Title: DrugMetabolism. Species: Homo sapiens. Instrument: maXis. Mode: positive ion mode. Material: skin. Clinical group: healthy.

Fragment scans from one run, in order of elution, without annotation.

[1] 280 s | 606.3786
strong (>30%): 89.0555 133.0835 144.0742 166.0882 177.1101 188.1022 210.1156 232.1292 247.2052 291.2314 311.2012 407.2038 451.2301 495.2551
medium (5-30%): 85.0969 127.1454 165.0894 221.1400 254.1443 276.1576 543.3107 603.3445

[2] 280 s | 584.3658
strong (>30%): 89.0554 133.0833 166.0897 177.1112 188.1038 210.1152 232.1302 247.2058 254.1427 291.2310 581.3277
medium (5-30%): 85.0968 144.0751 165.0906 221.1391 276.1587 311.2037 333.2146 407.2053 451.2302 521.2965 584.3644

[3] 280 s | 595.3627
strong (>30%): 595.3563
medium (5-30%): 89.0553 133.0836 177.1112
weak (<5%): 85.0957 87.0397 102.0637 121.0620 124.0790 155.0972 165.0890 166.0883 175.0953 199.1266 209.1160 221.1374 243.1515 247.2051 291.2330 592.3474 592.8745 593.3748

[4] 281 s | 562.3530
strong (>30%): 85.0969 89.0553 127.1457 133.0836 144.0756 166.0881 177.1118 188.1022 210.1171 232.1312 247.2063 291.2319 451.2283 499.2828
medium (5-30%): 121.0619 165.0907 221.1387 227.1268 276.1561 371.2427 397.2242 407.2021

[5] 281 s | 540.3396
strong (>30%): 85.0971 89.0555 133.0837 166.0889 177.1111 188.1024 210.1180 291.2326
medium (5-30%): 144.0746 165.0899 221.1384 232.1282 247.2069 254.1428 311.2024 333.2131 371.2310 407.2045 451.2317 477.2711 495.2552 540.3353

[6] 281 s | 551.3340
strong (>30%): 551.3301
medium (5-30%): 89.0554 133.0848 177.1105
weak (<5%): 85.0972 87.0396 121.0620 124.0783 131.0662 155.0983 165.0907 166.0885 199.1259 221.1381 243.1527 247.2053 265.1653 291.2316 540.3353 548.3193 548.8325 549.3440

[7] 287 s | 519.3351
strong (>30%): 517.3716 519.3333
weak (<5%): 89.0557 133.0848 177.1102

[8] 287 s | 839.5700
strong (>30%): 839.5690
weak (<5%): 133.0832 291.2353 835.6143 836.4928 836.6030 837.5002 837.5579

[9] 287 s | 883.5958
strong (>30%): 883.5948
weak (<5%): 133.0830 879.6437 880.6493 881.5841

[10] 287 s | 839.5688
strong (>30%): 839.5685
weak (<5%): 89.0532 835.6141 836.6171 837.5522

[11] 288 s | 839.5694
strong (>30%): 839.5692
weak (<5%): 133.0841 835.6183 836.6196

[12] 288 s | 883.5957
strong (>30%): 883.5952
weak (<5%): 879.6428 880.6520

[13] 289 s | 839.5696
strong (>30%): 839.5690
weak (<5%): 835.6116 836.6190

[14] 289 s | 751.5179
strong (>30%): 751.5170
weak (<5%): 749.5110

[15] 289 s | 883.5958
strong (>30%): 883.5951
weak (<5%): 879.6426 880.6484 881.6537

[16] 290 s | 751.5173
strong (>30%): 751.5168

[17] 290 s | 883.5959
strong (>30%): 883.5950
weak (<5%): 879.6393 880.6530

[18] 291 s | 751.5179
strong (>30%): 751.5179

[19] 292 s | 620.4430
strong (>30%): 620.4431
weak (<5%): 540.0074

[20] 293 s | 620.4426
strong (>30%): 620.4427
weak (<5%): 540.0093

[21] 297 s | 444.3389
strong (>30%): 444.3388
medium (5-30%): 315.0964 389.1692
weak (<5%): 179.0664 259.0345 333.1065 371.1588 390.1734

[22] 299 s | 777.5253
strong (>30%): 355.2836 445.2337
medium (5-30%): 356.2863 446.2372
weak (<5%): 85.0941 133.0825 177.1121 271.2751 281.2556 299.2608 315.2946 357.2855 389.1669 435.3506 436.3464 447.2370 761.6046 773.4276 775.5183

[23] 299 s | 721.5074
strong (>30%): 721.5067
weak (<5%): 717.5535 718.5524 719.4437 719.5002

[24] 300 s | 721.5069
strong (>30%): 721.5070
weak (<5%): 355.2776 718.4218 718.5031 718.5618 719.4429

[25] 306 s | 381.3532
strong (>30%): 381.3542
medium (5-30%): 81.0670 133.0985 145.0974 159.1168 161.1293 173.1324 227.1821 241.1916 255.2077 275.2706
weak (<5%): 83.0816 95.0800 105.0667 115.0787 149.1295 187.1475 261.2602 289.2490 315.3162 343.3006 379.3025

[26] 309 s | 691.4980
strong (>30%): 691.4955
weak (<5%): 177.1216 209.1659 227.1183 261.1137 335.1735 337.1090 393.2814 438.3324 451.2720 452.2766 475.3625 488.8127 494.4456 519.3267 532.9241 581.3184 630.4267 645.3447 688.3695 688.4505 689.4633

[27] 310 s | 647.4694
strong (>30%): 647.4686
weak (<5%): 89.0596 102.0637 112.0781 121.0978 149.0497 161.1303 241.1591 327.1913 336.2569 337.1054 357.1711 377.7456 387.2541 409.2691 627.3992 627.5050 644.4313 644.4738 644.5188 645.4138 645.4559

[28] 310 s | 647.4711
strong (>30%): 647.4704
medium (5-30%): 337.1069
weak (<5%): 221.1157 265.1677 338.1089 348.2446 421.3292 441.3333 450.2848 453.3413 569.3055 629.4315 633.3353 643.4833 644.3420 644.4468 644.4963 644.5908 644.9384 645.3919 645.4565 645.5291

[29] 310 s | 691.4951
strong (>30%): 691.4962
medium (5-30%): 689.4311 689.4735
weak (<5%): 102.0616 155.1042 175.1111 177.1106 181.1259 355.2413 365.1338 365.2674 375.2252 397.2264 451.2743 510.4125 511.4285 627.4668 670.5264 688.4493 688.4808 688.5538 689.7047

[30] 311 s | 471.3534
strong (>30%): 453.3380 454.3417
medium (5-30%): 383.3281 384.3310 425.3405 455.3427 469.3315
weak (<5%): 167.0835 176.1332 186.1363 189.1124 201.1281 201.1642 245.1792 259.2099 366.2979 409.3108 423.3561 426.3408 437.3446 451.3342 451.3772

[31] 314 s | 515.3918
strong (>30%): 515.3906
medium (5-30%): 513.3564
weak (<5%): 89.0566 95.0794 133.0835 187.0956 217.1423 254.1885 263.2325 281.2437 355.2842 371.2540 397.2590 398.2732 411.2840 429.2969 437.3459 455.3058 495.3469 497.3899 512.3484 513.2776

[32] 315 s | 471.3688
strong (>30%): 471.3659
weak (<5%): 142.9392 147.1171 171.1049 181.1306 181.1601 195.1203 233.2083 253.2045 272.2589 299.2680 411.1687 437.3368 438.3399 451.3131 453.3437 455.3050 455.3584 456.3579 468.3258 468.3626 469.3334

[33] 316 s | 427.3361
strong (>30%): 427.3381
medium (5-30%): 89.0553 151.0953 347.3177 381.3173
weak (<5%): 85.0966 107.0640 133.0842 157.0995 175.1105 299.2701 339.2693 348.3195 349.3210 393.3474 397.3582 409.3336 411.3286 411.3604 412.3637 425.2962 425.3176

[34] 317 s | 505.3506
strong (>30%): 505.3513
medium (5-30%): 502.3701 503.3377
weak (<5%): 87.0412 133.1002 149.1291 164.1305 165.1279 171.1372 175.1450 239.1279 245.1858 250.2329 269.2443 369.2964 391.2296 427.3546 449.2487 450.3062 471.3352 489.3850 502.2177

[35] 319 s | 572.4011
strong (>30%): 117.0874 569.4015 570.4015
medium (5-30%): 81.0279 109.0988 157.1011 175.1347 176.1343 186.1223 215.1473 233.1755 244.1649 291.2166 292.2200 331.2017 389.2511 391.3455 397.3925 505.3394 561.3580 569.3208 569.8868

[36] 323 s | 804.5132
strong (>30%): 804.5151
medium (5-30%): 347.2546 365.1377 477.3529 487.3127 801.5215 802.0281 802.4578 802.5302 802.5856
weak (<5%): 87.0312 133.0815 177.1106 184.0769 283.2647 284.2651 366.1368 443.3467 624.5295 800.9866 801.6363 802.6382

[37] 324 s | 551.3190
strong (>30%): 551.3206
medium (5-30%): 449.2506 549.3022 549.3732
weak (<5%): 123.1091 145.0634 151.0733 157.0158 207.1387 249.1405 261.1109 283.2628 295.0225 298.3472 449.3037 451.2780 452.2653 477.2488 478.2603 495.2627 496.2630 548.3535

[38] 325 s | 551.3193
strong (>30%): 551.3206
medium (5-30%): 549.3026 549.3749
weak (<5%): 75.0352 217.1618 269.0935 269.1434 283.2603 299.3739 427.3646 451.2604 471.3702 477.2436 478.2466 493.2495 496.2825 513.3608 532.2895 548.3605 549.0289 549.2536 549.4268

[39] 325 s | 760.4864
strong (>30%): 760.4843
medium (5-30%): 133.0868 283.2633 757.9992 758.5148 758.8917
weak (<5%): 166.0861 284.2670 315.2267 319.2182 331.1776 338.1136 347.2527 435.2095 756.4586 756.5182 756.9482 757.4781 757.5698 757.9386 758.4086 758.4658

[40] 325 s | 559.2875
strong (>30%): 559.2895
medium (5-30%): 557.3666
weak (<5%): 87.0343 99.0492 99.0803 131.0692 199.1518 200.1152 203.1206 267.2305 275.2027 347.2565 401.3271 439.3394 479.3316 512.3530 539.4484 555.9906 556.3331 556.3967 556.4320 557.3037

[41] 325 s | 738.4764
strong (>30%): 738.4736
medium (5-30%): 735.5211 735.9906 736.5013
weak (<5%): 89.0551 133.0836 144.0728 155.0955 175.0915 177.1084 232.1275 240.8048 277.2102 279.1592 283.1768 283.2637 437.2811 727.4833 734.5196 735.3939 735.4674 736.4044

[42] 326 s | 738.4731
strong (>30%): 735.5237 736.5134 738.4739
medium (5-30%): 735.3926 735.9965
weak (<5%): 133.0836 166.0893 177.1118 221.1395 232.1264 327.2012 347.2606 425.3144 519.3209 523.7689 556.4584 705.4960 708.4991 727.1342 727.9901 736.4150 736.8885

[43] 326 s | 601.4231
strong (>30%): 117.0879 186.1253 599.4438
medium (5-30%): 81.0181 101.0941 157.1008 175.1082 175.1286 187.1251 191.1752 215.1444 233.1686 244.1635 261.1105 291.2194 365.1350 389.2571 447.2997 457.3499 487.3283 598.4022 601.4285

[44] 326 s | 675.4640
strong (>30%): 675.4641
medium (5-30%): 347.2565 348.2600 365.1335 672.4339 672.9367 673.4374 673.4799
weak (<5%): 89.0582 124.0756 133.0829 156.0968 177.1086 243.1486 261.1093 316.2961 325.2094 349.2587 403.2426 659.4106 671.4513 673.3416

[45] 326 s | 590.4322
strong (>30%): 108.0830 117.0871 137.1055 175.1319 429.3724 587.4116
medium (5-30%): 87.0389 99.0774 133.0811 146.1093 157.1254 166.1263 176.1367 231.1778 233.1774 267.1540 277.2182 291.2156 297.2390 411.3563 587.3311 588.3953

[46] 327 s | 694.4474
strong (>30%): 694.4483
medium (5-30%): 691.4986 691.9667 692.4912
weak (<5%): 87.0398 89.0549 133.0853 155.0987 166.0841 188.1036 210.1177 232.1357 377.2189 421.2396 422.2619 637.3422 683.4533 683.9727 690.9341 691.3666 692.3713 692.8737

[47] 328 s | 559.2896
strong (>30%): 559.2895
medium (5-30%): 479.3915
weak (<5%): 85.0967 89.0556 133.0853 143.1054 177.1093 195.1254 207.1364 221.1384 266.1503 283.1732 283.2673 285.2829 298.1382 309.2818 439.3382 480.4047 497.3689 556.4348 557.3530 557.4158

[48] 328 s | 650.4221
strong (>30%): 647.3400 647.4706 648.4733 650.4213
medium (5-30%): 337.1049 648.3438
weak (<5%): 89.0564 144.0749 166.0851 232.1304 338.1090 527.3057 527.3971 639.9286 647.9435

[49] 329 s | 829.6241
strong (>30%): 115.1087 173.1528
medium (5-30%): 116.1131 117.0877 174.1546 175.1334 231.1948 233.1717 289.2355 827.5254 829.6151
weak (<5%): 101.0927 160.1406 231.1637 232.1946 291.2110 347.2768 826.3136 826.4996 826.5693 827.4792 827.5860

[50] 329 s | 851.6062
strong (>30%): 851.6064
weak (<5%): 173.1517 847.6561 848.6580 849.5649

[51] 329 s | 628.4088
strong (>30%): 545.4027 628.4086
medium (5-30%): 546.4014 625.9299 626.4349
weak (<5%): 87.0365 89.0562 133.0838 144.0754 161.1274 166.0873 177.1137 188.1035 232.1309 276.1656 344.2478 617.4220 617.9187 625.4371 625.4999 626.3327 626.8449

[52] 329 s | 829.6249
strong (>30%): 115.1091 173.1518 231.1970
medium (5-30%): 101.0931 117.0865 174.1547 175.1314 289.2407 347.2798 826.1025 826.6647 827.5267 827.5894 829.6204
weak (<5%): 232.2037 233.1708 249.2076 291.2165 812.8734 825.5670 826.5587 827.6663

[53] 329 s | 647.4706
strong (>30%): 647.4693
medium (5-30%): 337.1049 527.3925 644.4805 645.3969 645.4557
weak (<5%): 134.0901 135.1032 166.0843 171.1143 191.1077 218.1462 249.1841 305.2705 338.1144 355.2594 523.3647 592.3697 626.4327 643.4807 644.3949 644.5945

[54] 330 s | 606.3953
strong (>30%): 603.4436 604.4490 606.3954
medium (5-30%): 603.3117 604.3175
weak (<5%): 89.0547 133.0843 144.0722 166.0851 177.1108 298.1720 327.2059 365.1426 411.3599 483.3705 523.4240 524.4166 595.4128 595.9078 603.9130 604.7954

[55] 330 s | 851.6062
strong (>30%): 851.6052
weak (<5%): 167.1056 176.7889 282.2521 412.3322 423.3076 451.3143 535.3496 561.3441 563.3394 674.7402 787.9976 847.3361 847.5018 847.5805 848.0399 848.5164 848.5583 848.6571 849.0310 849.4937 849.5671

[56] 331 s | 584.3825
strong (>30%): 584.3813
medium (5-30%): 501.3757 502.3806
weak (<5%): 89.0563 123.0842 133.0834 166.0903 177.1083 188.0994 210.1240 254.1401 265.1670 300.7326 322.2387 485.3602 503.3771 558.0226 573.3905 573.8952 581.4003 581.9026 582.4020

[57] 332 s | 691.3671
strong (>30%): 691.3666
weak (<5%): 571.4195 572.4175 590.4315 611.4737 687.4388 687.4758 688.4989 689.2058 689.4374 689.4895

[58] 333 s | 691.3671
strong (>30%): 691.3682
weak (<5%): 177.1125 365.1384 571.4201 572.4224 590.4364 611.4789 687.4981 688.4993 689.4713

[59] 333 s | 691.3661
strong (>30%): 691.3680
weak (<5%): 123.0356 133.0887 221.1204 365.1342 571.4163 572.4204 590.4370 611.4644 612.4860 677.5961 687.5051 688.5042 689.4280 689.4819

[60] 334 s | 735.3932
strong (>30%): 735.3925
weak (<5%): 97.1000 117.0861 133.0836 261.1066 291.1607 393.2128 476.1375 496.3299 615.4385 615.4822 616.4463 633.4617 634.4590 635.4615 636.4690 655.5004 655.6227 731.5205 732.5259 733.4651 733.5400

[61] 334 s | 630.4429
strong (>30%): 99.0781 117.0884 118.0895 157.1029 166.1263 175.1310 186.1240 215.1433 244.1635 273.1870 291.2159 389.2492 439.3645 447.2907 621.4222 627.4288 628.4182 628.4683
medium (5-30%): 233.1740 255.1535 331.2071 563.3719

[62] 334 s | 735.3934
strong (>30%): 735.3933
weak (<5%): 261.1081 311.2997 365.1330 615.4450 616.4421 634.4516 635.4641 655.5082 656.5087 731.5217 732.5349 733.5290

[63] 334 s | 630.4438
strong (>30%): 117.0875 157.1026 175.1321 186.1231 233.1732 244.1632 273.1872 389.2532 447.2917 627.4268
medium (5-30%): 81.0248 99.0767 101.0925 115.0709 215.1420 331.2075 390.2561 425.3958 439.3532 505.3347 563.3790 621.4200
